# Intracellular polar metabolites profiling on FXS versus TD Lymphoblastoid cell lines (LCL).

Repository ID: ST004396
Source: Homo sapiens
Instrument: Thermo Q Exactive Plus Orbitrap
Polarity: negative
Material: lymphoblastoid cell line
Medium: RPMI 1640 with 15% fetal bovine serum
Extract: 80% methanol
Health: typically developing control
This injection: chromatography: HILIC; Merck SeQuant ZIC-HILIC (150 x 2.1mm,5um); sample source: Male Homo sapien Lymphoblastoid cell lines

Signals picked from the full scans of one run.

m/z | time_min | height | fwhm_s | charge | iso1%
339.302 | 1.98 | 1.5e5 | 9 | 1 | 21
842.557 | 1.98 | 1.4e5 | 14 | - | -
870.589 | 1.98 | 1.3e5 | 17 | 1 | 43
482.176 | 1.98 | 1.3e5 | 10 | - | -
844.572 | 1.98 | 1.2e5 | 17 | - | -
868.574 | 1.98 | 1.1e5 | 17 | - | -
742.541 | 1.98 | 9.4e4 | 21 | - | -
304.065 | 1.98 | 8.4e4 | 6 | - | -
343.250 | 1.98 | 8.3e4 | 9 | - | -
225.186 | 1.98 | 7.6e4 | 13 | - | -
337.166 | 1.98 | 6.8e4 | 10 | - | -
332.208 | 1.98 | 6.4e4 | 9 | - | -
872.601 | 1.98 | 5.4e4 | 6 | - | -
371.078 | 1.98 | 5.2e4 | 7 | - | -
239.202 | 1.98 | 4.8e4 | 13 | - | -
511.255 | 1.98 | 4.2e4 | 9 | - | -
291.174 | 1.98 | 4.1e4 | 7 | - | -
267.197 | 1.98 | 3.0e5 | 8 | 1 | 18
277.145 | 1.98 | 2.7e5 | 11 | 1 | 21
307.205 | 1.98 | 1.9e5 | 8 | - | -
249.078 | 1.98 | 1.3e5 | 9 | - | -
255.088 | 1.98 | 1.2e5 | 9 | - | -
346.177 | 1.98 | 1.1e5 | 9 | - | -
223.207 | 1.98 | 1.1e5 | 7 | - | -
341.234 | 1.98 | 8.9e4 | 10 | - | -
303.051 | 1.98 | 7.0e4 | 10 | - | -
335.187 | 1.98 | 5.3e4 | 10 | - | -
305.176 | 1.98 | 5.1e4 | 11 | - | -
223.028 | 1.98 | 5.0e4 | 9 | - | -
671.467 | 1.98 | 4.9e4 | 20 | - | -
239.165 | 1.98 | 4.6e4 | 17 | - | -
363.182 | 1.98 | 4.4e4 | 6 | - | -
313.130 | 1.98 | 4.4e4 | 13 | - | -
792.541 | 2.00 | 3.1e5 | 20 | 1 | 49
311.151 | 2.00 | 2.8e5 | 11 | - | -
213.186 | 2.00 | 2.6e5 | 13 | - | -
305.189 | 2.00 | 2.2e5 | 9 | 1 | 16
212.979 | 2.00 | 1.8e5 | 6 | - | -
164.082 | 2.00 | 1.6e5 | 10 | - | -
818.558 | 2.00 | 1.6e5 | 17 | 1 | 57
239.060 | 2.00 | 1.2e5 | 17 | - | -
325.202 | 2.00 | 1.2e5 | 11 | 1 | 22
236.096 | 2.00 | 1.1e5 | 6 | - | -
295.228 | 2.00 | 9.5e4 | 10 | - | -
371.244 | 2.00 | 9.5e4 | 10 | - | -
134.894 | 2.00 | 8.1e4 | 19 | - | -
223.134 | 2.00 | 8.1e4 | 20 | - | -
104.024 | 2.00 | 7.9e4 | 6 | - | -
133.065 | 2.00 | 6.9e4 | 9 | - | -
252.101 | 2.00 | 6.3e4 | 10 | - | -
237.186 | 2.00 | 6.3e4 | 9 | - | -
607.111 | 2.00 | 6.3e4 | 9 | - | -
247.072 | 2.00 | 6.2e4 | 6 | - | -
318.117 | 2.00 | 4.7e4 | 7 | - | -
395.244 | 2.00 | 1.5e5 | 10 | 1 | 30
341.161 | 2.00 | 1.3e5 | 17 | 1 | 23
413.198 | 2.00 | 9.2e4 | 9 | - | -
321.171 | 2.00 | 7.8e4 | 11 | - | -
255.197 | 2.00 | 6.6e4 | 10 | - | -
552.274 | 2.00 | 6.3e4 | 9 | - | -
351.182 | 2.00 | 6.3e4 | 11 | - | -
483.261 | 2.00 | 6.1e4 | 9 | - | -
315.218 | 2.00 | 6.0e4 | 10 | - | -
459.094 | 2.00 | 5.0e4 | 10 | - | -
352.323 | 2.00 | 4.9e4 | 10 | - | -
479.161 | 2.00 | 4.3e4 | 7 | - | -
362.198 | 2.00 | 4.0e4 | 9 | - | -
307.156 | 2.02 | 4.1e5 | 10 | 1 | 19
255.161 | 2.02 | 4.0e5 | 10 | 1 | 22
263.142 | 2.02 | 4.0e5 | 8 | 1 | 16
279.160 | 2.02 | 3.4e5 | 13 | 1 | 25
241.072 | 2.02 | 3.4e5 | 8 | 2 | 25
193.090 | 2.02 | 2.9e5 | 7 | - | -
295.155 | 2.02 | 2.9e5 | 13 | 1 | 19
283.192 | 2.02 | 2.6e5 | 7 | 1 | 19
267.161 | 2.02 | 2.4e5 | 11 | - | -
247.170 | 2.02 | 2.2e5 | 9 | - | -
281.176 | 2.02 | 2.1e5 | 10 | 1 | 18
195.139 | 2.02 | 1.8e5 | 16 | - | -
225.150 | 2.02 | 1.4e5 | 14 | - | -
244.138 | 2.02 | 1.3e5 | 7 | - | -
219.175 | 2.02 | 1.3e5 | 13 | - | -
303.233 | 2.02 | 1.2e5 | 27 | - | -
385.179 | 2.02 | 1.0e5 | 9 | 1 | 40
107.037 | 2.02 | 9.8e4 | 17 | - | -
376.235 | 2.02 | 9.7e4 | 11 | - | -
241.181 | 2.02 | 9.6e4 | 9 | - | -
97.028 | 2.02 | 8.9e4 | 14 | - | -
673.483 | 2.02 | 8.8e4 | 30 | - | -
266.185 | 2.02 | 8.8e4 | 11 | - | -
285.171 | 2.02 | 8.0e4 | 13 | - | -
249.113 | 2.02 | 7.6e4 | 10 | - | -
233.155 | 2.02 | 7.5e4 | 13 | - | -
341.197 | 2.02 | 7.3e4 | 23 | - | -
251.129 | 2.02 | 7.1e4 | 19 | - | -
259.155 | 2.02 | 5.0e4 | 10 | - | -
247.111 | 2.02 | 4.8e4 | 7 | - | -
287.151 | 2.02 | 4.8e4 | 27 | - | -
390.214 | 2.02 | 4.7e4 | 11 | - | -
381.192 | 2.02 | 4.4e4 | 9 | - | -
